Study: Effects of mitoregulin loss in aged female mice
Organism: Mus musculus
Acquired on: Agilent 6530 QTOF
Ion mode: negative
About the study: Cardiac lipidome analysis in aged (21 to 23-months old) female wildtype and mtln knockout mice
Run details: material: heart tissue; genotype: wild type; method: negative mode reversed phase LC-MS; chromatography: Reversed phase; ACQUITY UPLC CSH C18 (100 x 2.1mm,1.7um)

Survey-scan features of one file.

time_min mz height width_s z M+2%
9.73 655.6 4.5e3 7 1 10
9.74 720.5 3.1e4 7 1 7
9.74 628.5 3.8e3 7 1 -
9.74 833.7 1.6e3 9 1 13
9.74 622.6 8.5e2 6 1 -
9.75 706.6 1.1e3 8 - -
9.76 828.7 2.3e3 6 1 -
9.76 910.6 6.8e2 5 - -
9.80 772.5 1.2e4 5 1 -
9.80 707.6 1.9e3 7 1 19
9.81 680.6 1.8e3 6 - -
9.82 527.4 4.4e4 6 1 6
9.82 690.6 3.1e4 6 1 9
9.82 871.7 6.7e2 9 1 -
9.86 664.6 6.7e4 6 1 7
9.86 845.7 2.9e4 7 1 11
9.86 681.6 3.1e3 9 1 -
9.87 732.6 8.4e2 9 1 -
9.87 913.7 6.6e2 9 1 -
9.88 746.5 1.3e4 11 1 10
9.89 861.4 7.1e2 9 1 -
9.99 820.6 9.4e2 9 1 -
10.01 627.6 2.7e3 6 1 -
10.02 637.6 6.5e4 6 1 7
10.02 654.6 3.8e3 8 - -
10.04 719.5 3.9e4 7 1 7
10.04 629.6 1.1e3 6 1 -
10.05 705.6 9.0e2 8 - -
10.08 710.6 1.0e3 8 1 -
10.11 792.5 1.9e3 10 1 -
10.12 730.6 6.0e2 6 - -
10.14 756.6 7.9e2 9 1 -
10.15 734.5 1.2e4 6 1 8
10.15 652.6 1.1e4 6 1 -
10.15 669.6 1.3e3 14 - -
10.15 642.6 1.1e3 7 1 -
10.17 684.6 1.3e3 10 1 -
10.17 842.7 1.1e3 6 1 -
10.18 766.5 2.4e3 9 1 -
10.21 786.5 6.7e2 7 - -
10.24 704.6 9.1e2 6 1 -
10.26 758.6 5.6e2 13 1 -
10.27 859.7 4.3e4 7 1 10
10.27 678.6 3.0e4 6 1 9
10.27 668.6 2.0e3 6 - -
10.27 927.7 9.1e2 9 1 -
10.27 670.6 9.1e2 14 1 -
10.27 746.6 7.1e2 9 1 -
10.28 761.5 4.6e3 13 - -
10.28 695.6 2.4e3 8 1 -
10.38 760.5 1.2e4 12 - -
10.39 850.6 1.2e4 6 - -
10.39 790.5 1.1e4 14 - -
10.39 762.5 3.8e3 8 1 18
10.39 854.6 3.4e3 14 1 19
10.39 746.5 2.3e3 14 1 -
10.39 804.6 2.1e3 14 - -
10.39 792.5 1.9e3 14 1 -
10.39 766.5 1.9e3 14 - -
10.39 788.5 1.9e3 14 1 -
10.39 826.6 1.7e3 14 1 -
10.39 772.5 1.3e3 14 - -
10.39 832.6 1.1e3 14 1 -
10.39 831.6 1.0e3 14 - -
10.39 874.6 9.0e2 5 - -
10.39 720.5 7.0e2 10 - -
10.39 803.6 7.0e2 16 - -
10.39 845.7 6.8e2 5 - -
10.39 888.7 6.0e2 14 - -
10.39 938.7 5.6e2 4 - -
10.41 905.5 6.5e2 4 1 -
10.41 907.5 5.5e2 5 - -
10.43 443.2 3.9e3 6 1 17
10.43 347.2 8.9e2 6 - -
10.43 301.2 7.2e2 6 - -
10.44 124.0 7.9e2 5 - -
10.45 126.9 1.1e4 11 - -
10.45 457.3 5.2e3 5 1 -
10.45 377.3 1.7e3 5 1 -
10.47 692.6 3.4e4 2 - -
10.47 833.4 2.1e3 10 1 -
10.50 774.5 1.4e5 5 1 7
10.50 709.6 1.8e4 4 1 10
10.50 682.6 1.5e4 4 - -
10.50 780.5 1.2e3 8 1 -
10.50 698.6 8.8e2 9 1 -
10.50 771.6 7.1e2 9 1 -
10.51 760.6 1.2e3 7 1 -
10.51 862.7 6.1e2 4 1 -
10.52 683.6 1.5e4 7 1 19
10.52 834.6 8.2e2 15 1 -
10.53 692.6 8.4e4 6 1 8
10.53 878.6 1.4e4 7 1 18
10.53 850.6 1.2e4 6 1 21
10.53 791.5 4.7e3 14 - -
10.53 658.6 2.8e3 8 1 -
10.53 873.7 1.5e3 6 1 -
10.53 914.7 1.4e3 6 1 -
10.53 802.6 1.3e3 14 - -
10.53 830.6 1.3e3 14 - -
10.53 778.6 9.7e2 15 1 -
10.53 876.6 8.1e2 14 1 -
10.55 656.6 7.4e3 8 1 -
10.55 856.7 4.6e3 5 1 25
10.55 861.7 2.5e3 6 1 15
10.55 805.6 1.0e3 14 1 -
10.55 767.5 8.7e2 14 - -
10.55 836.6 6.4e2 9 1 -
10.55 800.6 6.1e2 6 - -
10.56 666.6 1.3e5 6 1 7
10.56 748.5 1.2e5 8 1 6
10.57 734.6 1.8e3 7 1 -
10.60 650.6 7.8e2 6 1 -
10.82 777.5 1.6e3 7 - -
10.84 750.5 2.1e3 6 1 -
10.84 668.6 9.1e2 7 1 -
10.87 747.5 2.3e3 6 - -
10.87 665.6 1.0e3 6 - -
10.90 794.6 2.5e3 6 1 -
10.90 585.3 5.5e2 65 - -
10.91 788.5 2.2e3 8 1 -
10.94 706.6 1.0e3 7 - -
10.95 712.6 9.1e2 8 1 -
10.95 748.6 7.1e2 8 1 -
10.97 762.5 4.1e4 8 1 8
10.97 680.6 2.8e4 6 1 8
10.97 670.6 2.2e3 7 1 -
10.97 672.6 7.8e2 7 1 -
10.98 697.6 2.4e3 8 1 12
11.03 668.6 1.0e3 6 1 -
11.04 1009.7 5.6e2 9 1 -
11.09 795.6 1.3e3 7 1 -
11.09 794.6 1.0e3 9 - -
11.20 763.6 5.9e2 6 - -
11.24 764.5 9.5e2 8 1 -
11.27 802.6 9.7e2 9 1 -
11.27 785.5 6.4e2 6 - -
11.27 703.6 6.3e2 6 1 -
11.28 652.6 8.4e2 7 1 -
11.33 1592.0 9.5e2 7 1 -
11.35 776.5 5.6e4 8 1 8
11.35 694.6 4.8e4 6 1 9
11.35 711.6 2.9e3 8 1 12
11.36 684.6 2.2e3 8 1 -
11.36 686.6 1.0e3 7 1 -
11.36 762.6 6.8e2 9 1 -
11.59 843.6 9.8e2 5 1 -
11.60 778.6 3.6e3 5 1 10
11.60 696.6 1.5e3 5 1 -
11.62 1565.9 6.1e2 9 1 -
11.63 794.6 1.0e3 14 - -
11.65 1544.0 8.6e3 6 1 -
11.65 771.5 1.7e3 6 1 -
11.65 772.0 1.7e3 7 1 -
11.67 795.6 5.5e2 22 - -
11.72 708.6 9.4e2 7 1 -
11.75 779.6 7.7e2 7 1 -
11.81 1521.0 5.7e2 11 - -
11.84 1469.9 7.6e2 7 1 -
11.86 1520.0 6.3e2 14 - -
11.92 1496.0 2.8e4 6 1 -
11.92 747.5 4.6e3 6 1 6
11.92 748.0 4.0e3 6 1 -
11.93 1517.9 9.7e2 9 1 -
11.98 731.7 1.0e4 6 1 11
11.99 813.6 5.4e3 6 1 11
12.03 585.3 6.7e2 47 1 -
12.03 680.7 6.5e2 7 - -
12.05 1546.0 1.9e3 8 1 -
12.05 1522.0 1.7e3 7 1 -
12.07 804.6 2.2e3 7 1 15
12.07 722.7 6.2e2 6 - -
12.12 1472.0 1.0e3 18 1 -
12.12 1421.9 9.4e2 9 1 -
12.16 491.4 5.6e2 47 - -
12.20 1448.0 2.5e4 6 1 -
12.20 724.0 2.4e3 7 1 -
12.22 723.5 2.6e3 7 1 -
12.22 1469.9 9.3e2 9 1 -
12.31 1521.0 6.6e2 9 - -
12.32 1474.0 2.5e3 8 1 -
12.33 748.5 3.0e3 8 1 -
12.33 749.0 2.5e3 7 1 -
12.35 1498.0 1.7e4 7 1 -
12.35 1520.0 7.3e2 9 - -
12.42 1524.0 1.3e3 9 1 -
12.56 1424.0 1.2e3 9 1 -
12.61 725.0 2.3e3 6 1 -
12.62 1450.0 2.7e4 7 1 -
12.62 724.5 2.5e3 7 1 -
12.62 1472.0 9.3e2 9 1 -
12.67 862.7 5.8e2 13 1 -
12.70 1476.0 2.7e3 9 1 -
12.75 1500.0 2.0e3 9 1 -
12.99 1426.0 1.3e3 9 1 -
13.00 725.5 1.4e3 9 - -
13.00 1474.0 9.8e2 11 - -
13.01 726.0 1.1e3 10 - -
13.02 1452.0 1.3e4 9 1 -
13.03 1475.0 8.2e2 11 - -
13.04 726.5 6.1e2 9 - -
13.07 1478.0 2.1e3 9 1 -
13.19 147.0 7.2e2 11 - -
13.27 126.9 3.4e3 29 - -
13.32 211.9 9.7e2 24 - -
13.32 276.8 5.5e2 18 - -
13.38 1428.0 1.4e3 8 1 -
13.41 1454.0 1.4e3 9 1 -
13.51 181.0 6.3e2 11 - -
13.55 181.1 1.2e3 11 - -
13.58 179.1 6.0e2 7 - -
13.72 1404.0 7.3e2 7 1 -
13.77 276.8 6.7e2 14 - -
13.78 211.9 9.5e2 16 - -
13.96 230.0 6.7e2 14 - -
13.97 181.1 1.4e3 12 - -
14.00 113.0 5.4e3 11 - -
14.00 249.0 6.2e2 12 - -
14.02 377.3 1.5e3 21 - -
14.26 1053.9 5.5e3 5 1 25
14.28 276.8 1.2e3 10 - -
14.31 211.9 1.1e3 15 - -
14.35 181.1 1.0e3 4 - -
14.38 181.1 1.5e3 7 - -
14.38 249.0 5.8e2 9 - -
14.39 113.0 4.5e3 9 - -
14.39 230.0 7.2e2 9 - -
14.42 179.1 5.9e2 7 - -
14.44 130.0 6.2e2 14 - -
14.50 1053.9 5.6e2 5 1 -
14.73 790.5 3.0e3 36 - -
14.74 879.6 2.2e3 26 - -
14.74 762.5 9.0e2 33 1 -
14.74 766.5 7.4e2 24 - -
14.74 747.5 5.8e2 26 1 -
14.75 826.6 6.5e2 28 - -
14.79 854.6 9.5e2 35 - -
14.80 878.6 3.7e3 42 1 22
14.80 852.6 9.5e2 26 1 -
14.80 792.5 5.4e2 42 - -
14.82 774.5 7.1e2 28 1 -
14.82 746.5 6.4e2 36 - -
14.84 791.5 1.5e3 28 - -
14.88 850.6 3.4e3 36 1 -
14.88 380.7 6.0e2 50 - -
15.00 1190.1 4.1e3 4 1 -
15.09 1258.1 1.2e4 4 1 -
15.18 1326.2 3.2e3 4 1 -
15.18 131.0 1.1e3 38 - -
15.19 147.0 1.7e3 61 - -
15.20 444.6 8.5e2 65 - -
15.27 276.8 3.8e3 57 - -
15.28 211.9 2.8e3 70 - -
17.05 379.3 5.8e2 99 - -
17.34 380.7 5.6e2 71 - -
17.53 341.9 9.6e2 78 - -
17.66 249.0 1.1e3 5 - -
17.66 316.9 6.8e2 4 - -
17.68 113.0 7.6e3 5 - -
17.68 181.0 5.9e2 4 - -
